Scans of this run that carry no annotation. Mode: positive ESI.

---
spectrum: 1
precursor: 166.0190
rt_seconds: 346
mz_array: [77.0438, 78.0486, 79.0449, 79.0549, 81.0486, 84.0480, 84.9598, 91.0509, 94.0436, 103.0169, 105.0356, 115.0526, 121.0226, 121.0324, 121.0661, 122.0315, 123.0462, 124.0821, 140.0481, 140.0634, 149.0318]
intensity_array: [195, 147, 56, 64, 70, 53, 999, 53, 107, 80, 160, 61, 56, 254, 51, 51, 51, 53, 139, 56, 48]

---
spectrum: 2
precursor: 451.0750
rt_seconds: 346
mz_array: [97.1058, 114.0960, 115.0917, 117.0734, 135.0877, 145.0243, 186.0700, 204.0989, 204.1072, 207.0683, 207.0778, 211.1057, 213.0567, 226.1820, 245.0207, 273.0906, 273.1083, 281.0061, 303.1486, 305.1806, 308.1380, 324.6973, 347.1441, 349.2087, 351.1647, 353.1206, 359.1652, 362.1823, 363.2219, 365.1275, 388.3370, 389.2419, 395.1750, 408.3127, 415.1279, 417.2013]
intensity_array: [305, 391, 400, 315, 319, 277, 543, 280, 302, 999, 286, 358, 286, 353, 381, 620, 286, 305, 296, 372, 391, 315, 353, 343, 381, 505, 315, 429, 362, 410, 381, 543, 391, 419, 353, 687]

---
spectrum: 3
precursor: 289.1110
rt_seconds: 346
mz_array: [92.0586, 107.0593, 108.0809, 115.9753, 121.0899, 127.0575, 141.0786, 143.0196, 143.0810, 158.0605, 159.0818, 160.0506, 162.1273, 166.0243, 166.0485, 166.0563, 168.9955, 169.1100, 173.1389, 175.1184, 199.1210, 202.0734, 204.1790, 212.0759, 216.0914, 225.0892, 231.1997, 232.2058, 241.0930, 244.2039, 248.1440, 259.1249, 259.1553, 261.0963, 268.0631, 272.2050]
intensity_array: [232, 428, 303, 295, 553, 277, 437, 330, 428, 482, 402, 428, 339, 259, 999, 259, 303, 553, 384, 348, 321, 384, 259, 250, 313, 232, 277, 241, 384, 321, 562, 384, 741, 366, 250, 773]

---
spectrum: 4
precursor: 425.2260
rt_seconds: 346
mz_array: [95.0812, 112.1120, 114.0882, 142.1255, 149.0213, 149.0290, 163.0728, 163.1160, 181.1021, 193.0479, 193.0598, 194.0576, 196.1667, 210.1357, 215.0235, 215.0318, 215.0461, 220.1908, 226.1831, 229.0486, 240.1976, 240.2113, 242.1643, 243.1191, 255.0512, 261.1024, 263.1600, 268.2278, 278.2139, 289.1073, 292.0606, 326.2809, 380.1877, 389.1596, 408.2052, 408.2786]
intensity_array: [206, 166, 309, 155, 342, 243, 140, 232, 199, 298, 174, 243, 228, 144, 153, 549, 177, 346, 156, 151, 999, 213, 151, 121, 169, 121, 155, 158, 147, 169, 188, 199, 136, 133, 140, 166]

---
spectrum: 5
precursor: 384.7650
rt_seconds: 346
mz_array: [96.0848, 100.1094, 114.0921, 115.0795, 120.0873, 121.1078, 149.0262, 150.0952, 154.0636, 165.0704, 193.0574, 196.1696, 197.1013, 203.0689, 205.1082, 205.1291, 207.0690, 209.1652, 229.0456, 247.1082, 248.2038, 249.1821, 257.1079, 259.1212, 260.1157, 265.2384, 285.0757, 298.1423, 303.1728, 304.0973, 304.1135, 304.1804, 304.1924, 323.2169, 339.2224, 345.1263]
intensity_array: [92, 132, 999, 106, 109, 101, 433, 95, 190, 101, 266, 196, 101, 92, 123, 95, 112, 112, 291, 92, 104, 132, 190, 129, 104, 129, 92, 126, 151, 635, 137, 112, 142, 137, 101, 134]

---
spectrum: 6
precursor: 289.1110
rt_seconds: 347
mz_array: [67.0512, 91.0621, 93.0710, 97.0390, 105.0742, 107.0852, 121.0337, 121.0802, 135.0384, 147.0865, 148.1133, 149.0252, 157.0704, 158.0668, 160.0898, 162.1315, 163.0740, 166.0455, 175.1124, 188.0914, 189.0083, 201.1278, 217.1037, 221.0912, 229.1163, 230.1858, 230.2006, 231.1445, 238.0998, 248.1698, 261.1317, 270.0965, 271.2333, 272.0708, 272.2319, 276.0777]
intensity_array: [215, 422, 215, 224, 215, 233, 215, 456, 284, 465, 999, 424, 405, 344, 250, 379, 284, 344, 396, 431, 241, 388, 310, 534, 250, 276, 267, 250, 293, 258, 215, 258, 258, 396, 215, 500]

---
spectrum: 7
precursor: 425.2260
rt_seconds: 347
mz_array: [98.0992, 113.1123, 114.0927, 142.1248, 143.1196, 158.1147, 160.0759, 171.0396, 193.0469, 194.0554, 208.0407, 215.0258, 215.0369, 225.1024, 231.0437, 239.1206, 240.1896, 240.2007, 243.0729, 243.1747, 267.1056, 268.2155, 272.2117, 284.2307, 290.2177, 300.1643, 312.2255, 332.1994, 351.2340, 361.1943, 372.2944, 384.1658, 407.1770, 408.2691, 410.1555, 416.7413]
intensity_array: [293, 200, 257, 999, 752, 246, 393, 247, 566, 273, 360, 373, 339, 206, 293, 213, 916, 968, 240, 220, 413, 266, 253, 206, 280, 200, 346, 213, 300, 206, 260, 380, 246, 213, 266, 240]

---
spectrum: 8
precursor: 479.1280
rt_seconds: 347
mz_array: [95.0946, 98.0962, 112.0950, 114.0866, 149.0255, 160.0799, 173.1325, 189.0540, 207.0657, 207.0817, 215.0545, 215.1287, 229.0451, 229.0609, 236.1512, 259.1664, 265.1074, 266.1126, 271.1181, 291.2019, 302.1062, 323.1594, 363.1419, 375.1031, 375.1158, 421.1100, 422.1086, 434.1497, 443.2323, 443.2516, 461.1495, 461.3331, 462.2616]
intensity_array: [42, 37, 35, 30, 41, 40, 45, 41, 216, 36, 45, 49, 193, 87, 51, 99, 999, 159, 33, 33, 48, 48, 50, 69, 51, 93, 43, 35, 48, 50, 63, 31, 74]

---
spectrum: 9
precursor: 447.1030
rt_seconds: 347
mz_array: [114.0900, 114.0986, 121.0293, 136.0672, 145.1437, 149.0242, 170.1534, 171.0136, 184.1132, 189.0527, 193.0470, 194.0742, 199.0979, 207.0636, 208.0625, 210.1446, 219.0992, 228.1543, 242.1085, 244.0876, 251.0915, 252.0943, 276.1948, 294.1883, 297.0477, 298.0663, 332.0601, 337.2013, 343.0977, 345.1553, 359.1777, 360.2992, 367.7511, 375.8028, 378.3182, 401.2896]
intensity_array: [106, 125, 64, 71, 54, 151, 90, 71, 51, 54, 202, 96, 115, 158, 54, 55, 62, 67, 89, 78, 999, 155, 62, 97, 111, 65, 55, 60, 157, 50, 51, 62, 61, 49, 61, 82]

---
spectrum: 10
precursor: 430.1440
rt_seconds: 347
mz_array: [89.0618, 149.0237, 150.0353, 150.1384, 163.1160, 167.0458, 171.0881, 175.1103, 177.1090, 193.1266, 201.0812, 207.0645, 207.0749, 208.0609, 208.0713, 208.0786, 209.1424, 236.1590, 243.1650, 265.1154, 320.1753, 320.2364, 325.1759, 342.1046, 348.1329, 348.2152, 348.2443, 349.1310, 367.2571, 389.2005, 392.2086, 412.2856, 413.2016, 414.1917]
intensity_array: [46, 743, 56, 44, 54, 30, 59, 42, 35, 79, 47, 999, 593, 39, 153, 53, 32, 36, 45, 84, 38, 83, 49, 44, 56, 44, 51, 33, 31, 61, 42, 40, 36, 32]

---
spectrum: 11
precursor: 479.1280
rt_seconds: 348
mz_array: [125.0991, 134.0415, 149.0279, 192.1514, 207.0667, 215.0525, 215.1263, 229.0462, 255.0914, 259.0787, 260.1794, 263.1395, 265.1078, 266.1145, 358.2582, 363.1409, 363.1813, 375.1001, 379.1642, 379.2752, 388.1078, 440.3448, 461.1415]
intensity_array: [66, 53, 114, 47, 282, 85, 70, 100, 45, 43, 60, 38, 999, 162, 43, 83, 33, 90, 30, 32, 32, 36, 58]

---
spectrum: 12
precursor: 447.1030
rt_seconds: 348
mz_array: [114.0890, 114.0962, 139.0499, 149.0185, 155.0865, 193.0508, 193.0582, 196.1301, 198.1543, 205.0549, 207.0648, 210.1510, 220.1962, 228.1607, 229.1022, 238.1169, 243.0979, 251.0905, 251.1043, 276.7242, 276.7425, 284.0684, 288.1783, 299.1891, 303.0955, 308.1247, 321.1509, 323.2420, 343.1129, 348.1624, 348.2175, 364.0973, 370.1482, 393.2162, 404.2022, 429.1887]
intensity_array: [225, 100, 90, 114, 86, 102, 160, 80, 123, 195, 116, 80, 74, 115, 78, 100, 148, 999, 190, 240, 94, 90, 96, 96, 80, 84, 92, 115, 78, 90, 113, 76, 156, 162, 86, 86]

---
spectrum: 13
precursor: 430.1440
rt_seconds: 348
mz_array: [84.0497, 99.0134, 100.1162, 113.0588, 114.0936, 129.0782, 149.0235, 149.0336, 149.1014, 152.0702, 177.1340, 203.1162, 207.0677, 208.0699, 212.0571, 225.0943, 226.1875, 226.2048, 235.1572, 261.1719, 262.1599, 265.1040, 266.1678, 271.1497, 286.1592, 286.7914, 304.2214, 305.1614, 325.1684, 348.1229, 348.1818, 348.2223, 349.1832, 372.2244, 389.2806, 413.2075]
intensity_array: [57, 50, 52, 45, 80, 85, 475, 120, 91, 47, 57, 51, 999, 87, 41, 95, 62, 99, 59, 82, 50, 45, 47, 50, 124, 52, 91, 121, 46, 48, 45, 76, 90, 45, 74, 54]

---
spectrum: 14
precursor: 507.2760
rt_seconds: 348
mz_array: [89.0604, 114.0863, 137.1012, 149.0260, 151.0511, 155.0628, 160.0748, 160.0838, 161.1064, 193.0474, 193.0578, 203.1228, 237.0753, 237.0865, 277.0688, 281.0900, 281.1101, 304.7065, 307.1575, 309.0791, 322.2523, 332.0742, 348.2010, 372.2617, 379.2456, 391.2105, 391.2350, 404.3098, 419.2361, 426.1858, 436.3251, 436.8230, 451.3022, 464.3125, 479.7379, 507.2715]
intensity_array: [171, 83, 133, 999, 165, 211, 143, 276, 100, 427, 296, 298, 117, 256, 180, 97, 119, 106, 133, 98, 96, 89, 119, 137, 85, 102, 100, 119, 83, 93, 141, 89, 100, 202, 113, 787]

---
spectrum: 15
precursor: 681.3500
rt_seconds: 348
mz_array: [97.0644, 115.0778, 233.1208, 240.8685, 325.0766, 325.1934, 365.2498, 380.2713, 397.3101, 407.1348, 414.1794, 415.1148, 435.4548, 495.2514, 505.3673, 530.3387, 538.5959, 556.7438, 573.3348, 600.1694, 604.1071, 610.4596, 616.3010, 622.1910, 623.4346, 654.2820, 662.2851, 664.5260, 672.5076, 673.9539, 679.4135]
intensity_array: [340, 563, 308, 351, 478, 319, 521, 351, 404, 308, 351, 298, 478, 606, 425, 372, 425, 372, 563, 871, 351, 999, 372, 436, 404, 351, 329, 383, 659, 978, 340]

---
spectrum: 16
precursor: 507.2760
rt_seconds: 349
mz_array: [89.0591, 89.0693, 114.0930, 146.0590, 149.0242, 160.0765, 193.0461, 193.0558, 194.0541, 207.0735, 209.1641, 210.1502, 213.0249, 227.1532, 237.0774, 248.1350, 249.1332, 265.0980, 281.1001, 281.1162, 294.7035, 295.2724, 297.1351, 355.1605, 361.2444, 363.2349, 420.2286, 434.8045, 436.3167, 451.2146, 451.2402, 455.7906, 471.1949, 487.2588, 489.2848, 490.2778]
intensity_array: [76, 70, 134, 92, 999, 145, 179, 316, 96, 101, 59, 58, 78, 73, 419, 53, 63, 50, 362, 167, 50, 57, 61, 57, 97, 51, 55, 86, 51, 58, 58, 82, 51, 67, 49, 71]

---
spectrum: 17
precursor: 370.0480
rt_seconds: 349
mz_array: [97.0656, 100.1090, 100.1151, 109.0656, 113.0586, 114.0902, 114.0995, 135.0806, 141.0710, 142.1254, 149.0270, 173.1367, 175.1466, 178.0449, 192.1350, 193.0759, 195.7808, 196.1722, 197.1796, 208.0970, 209.1673, 210.1418, 211.1486, 213.2031, 227.1802, 233.1179, 238.2137, 246.0511, 255.1113, 261.0996, 262.1153, 279.2109, 325.1597, 342.1800, 352.2487, 353.2331]
intensity_array: [119, 126, 660, 112, 139, 999, 170, 188, 188, 122, 198, 109, 115, 115, 129, 171, 122, 313, 135, 109, 145, 132, 122, 191, 205, 129, 106, 135, 224, 187, 228, 112, 195, 122, 145, 125]

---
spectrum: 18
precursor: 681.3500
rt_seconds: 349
mz_array: [137.0853, 189.1711, 217.1470, 228.1222, 327.1890, 343.1550, 349.1950, 378.0230, 379.2173, 380.2805, 384.2238, 391.2328, 402.2308, 412.1756, 421.2896, 437.1777, 443.2466, 447.3184, 488.8562, 496.8802, 506.2261, 541.8564, 563.2578, 576.4203, 577.2442, 580.2462, 590.2454, 593.2461, 595.0037, 610.4631, 635.2812, 637.3790, 649.4086, 650.3181, 663.3750, 664.3513]
intensity_array: [278, 309, 443, 350, 247, 309, 381, 340, 247, 494, 257, 299, 288, 299, 556, 247, 257, 288, 288, 288, 288, 402, 299, 288, 257, 371, 844, 329, 257, 999, 288, 257, 257, 299, 257, 278]

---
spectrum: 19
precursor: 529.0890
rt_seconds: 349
mz_array: [93.0726, 101.0632, 107.0880, 110.1095, 112.0758, 129.0887, 140.0735, 145.0139, 145.0612, 207.0647, 207.0777, 216.0227, 256.2067, 260.1213, 280.1619, 320.1808, 323.1183, 325.2545, 330.1377, 355.1566, 377.1143, 381.0923, 381.1057, 381.6970, 382.1642, 386.2513, 394.2362, 402.6619, 413.7570, 437.2933, 465.1863, 485.3210, 487.1941, 489.7986, 494.1553, 512.2352]
intensity_array: [325, 516, 466, 233, 999, 300, 608, 333, 367, 225, 450, 367, 241, 300, 258, 250, 425, 508, 691, 250, 233, 275, 316, 233, 375, 441, 241, 566, 266, 241, 275, 308, 416, 250, 233, 358]

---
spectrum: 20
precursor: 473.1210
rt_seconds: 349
mz_array: [89.0632, 114.0899, 114.1007, 119.0927, 121.0314, 141.0968, 149.0245, 157.0498, 179.1119, 193.0491, 194.0506, 200.1454, 205.0476, 207.0630, 207.0709, 210.1493, 237.0676, 237.0813, 250.0804, 263.1061, 265.1099, 266.1093, 269.1462, 276.7366, 281.0707, 308.1444, 312.1970, 345.2570, 391.1459, 391.1562, 406.2269, 413.1842, 429.0303, 439.1721, 450.2345, 450.7319]
intensity_array: [76, 103, 200, 48, 85, 77, 999, 56, 51, 877, 49, 87, 47, 55, 54, 85, 86, 228, 140, 45, 368, 47, 51, 55, 76, 65, 58, 49, 109, 51, 70, 59, 78, 66, 76, 54]

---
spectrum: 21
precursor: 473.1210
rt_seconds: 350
mz_array: [114.0930, 120.0507, 121.1159, 133.0930, 149.0254, 149.0361, 149.1014, 152.0637, 165.0967, 193.0528, 207.0620, 225.1672, 236.1134, 237.0768, 237.0981, 251.1702, 265.1079, 268.2211, 274.7280, 281.0918, 281.1071, 283.0881, 284.2209, 309.0735, 391.1409, 391.1680, 392.1439, 428.2574, 429.1408, 429.2067, 432.1578, 450.7391, 455.3150, 456.2643, 456.2875, 456.3215]
intensity_array: [82, 84, 96, 94, 892, 132, 82, 86, 252, 999, 237, 84, 88, 275, 88, 84, 408, 84, 111, 115, 102, 86, 94, 119, 130, 131, 203, 78, 90, 109, 94, 78, 102, 92, 80, 82]

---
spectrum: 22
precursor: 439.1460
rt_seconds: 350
mz_array: [100.0745, 112.1115, 112.1193, 114.0912, 114.0973, 129.0631, 133.0944, 138.1293, 149.0242, 149.0336, 153.0535, 155.1351, 155.1456, 157.0565, 167.0330, 189.0567, 189.0685, 190.0606, 196.1643, 207.0667, 229.0568, 234.2272, 239.0886, 247.0911, 265.1075, 266.1092, 277.0633, 277.2091, 307.1667, 381.1147, 382.1016, 391.2086, 395.3442, 399.0237, 417.2206, 421.2312]
intensity_array: [63, 388, 212, 107, 54, 56, 50, 70, 678, 92, 50, 60, 148, 62, 63, 723, 132, 65, 51, 999, 76, 58, 57, 216, 406, 62, 51, 50, 67, 106, 66, 57, 72, 56, 106, 94]

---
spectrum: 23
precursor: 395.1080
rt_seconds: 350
mz_array: [96.0878, 109.0690, 109.1025, 112.1166, 113.0195, 114.0878, 114.0946, 114.8381, 120.0522, 121.0259, 137.1372, 138.0136, 140.1105, 149.0247, 150.0297, 157.0785, 163.0398, 173.0977, 183.1133, 189.0564, 191.1140, 207.0647, 207.0751, 226.1388, 227.2278, 240.1921, 247.1077, 254.0891, 255.1483, 266.1454, 336.2092, 337.2035, 355.9849, 359.2046, 377.2181, 385.2896]
intensity_array: [55, 37, 41, 49, 40, 40, 34, 62, 41, 38, 39, 44, 39, 999, 107, 49, 39, 48, 44, 97, 37, 136, 176, 48, 45, 44, 34, 43, 34, 40, 33, 74, 38, 41, 37, 33]

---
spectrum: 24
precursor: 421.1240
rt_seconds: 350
mz_array: [91.0596, 114.0900, 133.0310, 133.0912, 140.0715, 149.0233, 149.0322, 150.0291, 152.0645, 157.0493, 157.0591, 163.0052, 167.1187, 171.0899, 189.0398, 189.0540, 190.0568, 196.1719, 198.1543, 202.0586, 207.0653, 247.0989, 252.1776, 275.2147, 277.0739, 278.0649, 321.1552, 333.2079, 334.1877, 363.1533, 363.1858, 390.3041, 403.1736, 403.2256, 404.2784, 421.1203]
intensity_array: [104, 148, 192, 102, 104, 715, 219, 124, 108, 88, 102, 86, 99, 128, 155, 625, 106, 146, 95, 110, 999, 201, 88, 102, 934, 126, 86, 190, 155, 94, 95, 126, 95, 132, 91, 135]

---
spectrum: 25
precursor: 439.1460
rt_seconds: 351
mz_array: [83.0857, 112.1115, 112.1213, 114.0910, 146.0616, 149.0239, 157.0498, 189.0530, 189.0615, 195.1404, 207.0630, 207.0744, 208.0705, 210.1447, 213.1907, 214.0589, 214.2046, 247.0888, 247.1042, 248.0948, 265.0335, 265.1066, 268.2165, 275.2231, 276.1407, 276.7242, 295.1020, 295.7500, 335.1151, 345.1209, 377.2305, 394.2151, 417.2253, 421.3039, 422.2847, 422.3368]
intensity_array: [55, 305, 39, 93, 38, 999, 118, 288, 149, 38, 454, 244, 41, 36, 36, 51, 56, 35, 75, 35, 50, 202, 48, 58, 45, 48, 50, 41, 78, 47, 92, 40, 35, 46, 46, 40]

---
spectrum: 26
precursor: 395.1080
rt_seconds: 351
mz_array: [111.0783, 112.1174, 113.0298, 114.0890, 115.0864, 117.0700, 133.0836, 135.0442, 149.0243, 150.0312, 163.0409, 166.0711, 189.1653, 195.0620, 207.0643, 207.0769, 208.0646, 221.1464, 222.1186, 226.0522, 239.1001, 251.0898, 252.1427, 257.1413, 268.9449, 276.1385, 279.1213, 282.1066, 309.0974, 311.2871, 321.1748, 323.2271, 341.2355, 349.2149, 355.1641, 377.1915]
intensity_array: [40, 41, 100, 39, 83, 34, 69, 70, 999, 37, 68, 76, 47, 43, 204, 40, 50, 34, 43, 32, 41, 48, 77, 36, 32, 84, 30, 62, 36, 33, 38, 42, 45, 31, 58, 30]

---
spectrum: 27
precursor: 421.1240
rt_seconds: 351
mz_array: [107.0153, 111.0404, 111.1071, 112.1069, 112.1148, 114.0859, 123.0843, 133.0245, 135.0824, 149.0232, 151.0432, 151.0679, 157.0501, 167.1373, 189.0547, 191.0699, 207.0668, 207.0771, 208.0707, 219.1013, 240.1945, 247.1017, 250.0867, 277.0739, 278.0733, 291.2047, 293.1356, 293.2274, 314.1797, 321.1313, 328.2176, 335.1189, 361.1649, 363.1812, 403.2119, 404.2166]
intensity_array: [51, 61, 47, 56, 119, 54, 63, 120, 61, 999, 50, 61, 77, 47, 495, 118, 432, 157, 110, 48, 54, 147, 65, 444, 56, 73, 63, 63, 54, 50, 51, 88, 63, 63, 83, 56]

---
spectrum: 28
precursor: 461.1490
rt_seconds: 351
mz_array: [81.0739, 112.1102, 114.0864, 124.0742, 133.0818, 144.0750, 149.0258, 149.0948, 157.0541, 164.1073, 207.0653, 223.1375, 229.0552, 252.0656, 264.1531, 265.1097, 266.1137, 266.1338, 276.7360, 287.0859, 338.1169, 356.2845, 359.1750, 360.1330, 362.2032, 379.1706, 393.1986, 402.2522, 403.1206, 403.2692, 425.1711, 437.2444, 439.2400, 461.1432]
intensity_array: [31, 38, 34, 43, 57, 96, 612, 42, 79, 40, 485, 37, 34, 54, 32, 999, 46, 36, 39, 83, 48, 38, 50, 38, 31, 55, 42, 50, 33, 38, 31, 44, 46, 749]

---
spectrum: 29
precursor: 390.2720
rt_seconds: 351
mz_array: [114.0929, 135.0793, 168.1012, 177.0982, 218.1615, 236.1722, 256.2044, 286.1324, 287.1772, 290.2127, 290.2343, 304.2436, 308.2237, 309.2286, 326.2966, 332.1872, 333.1682, 344.1407, 349.1595, 349.1735, 361.2622, 372.1641, 372.2558, 373.1962, 373.2099, 373.2783]
intensity_array: [55, 38, 35, 36, 51, 104, 34, 59, 46, 149, 40, 64, 999, 193, 38, 49, 56, 36, 38, 44, 42, 36, 32, 44, 43, 48]

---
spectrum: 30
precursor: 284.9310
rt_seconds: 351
mz_array: [62.9978, 70.0613, 83.0873, 86.9875, 91.0584, 98.9854, 109.1024, 112.0532, 121.0661, 121.1041, 124.9974, 125.0181, 129.0522, 130.0593, 143.0269, 158.0553, 160.0644, 160.9817, 162.0642, 167.0947, 169.0864, 171.0931, 173.1051, 175.1061, 182.1133, 211.0459, 214.1214, 222.2261, 222.9691, 226.1588, 242.1957, 245.1192, 252.0896, 255.0922, 271.0659, 271.1055]
intensity_array: [81, 65, 67, 45, 73, 999, 51, 61, 47, 73, 55, 59, 55, 71, 75, 59, 49, 124, 73, 97, 49, 61, 59, 55, 67, 101, 51, 49, 120, 49, 154, 47, 51, 61, 47, 51]

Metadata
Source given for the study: cover crops
Preparation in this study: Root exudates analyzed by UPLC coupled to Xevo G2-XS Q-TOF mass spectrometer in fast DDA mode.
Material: root exudate
Title: CoverCrop RootExudates LCMS/MS DDA
MassIVE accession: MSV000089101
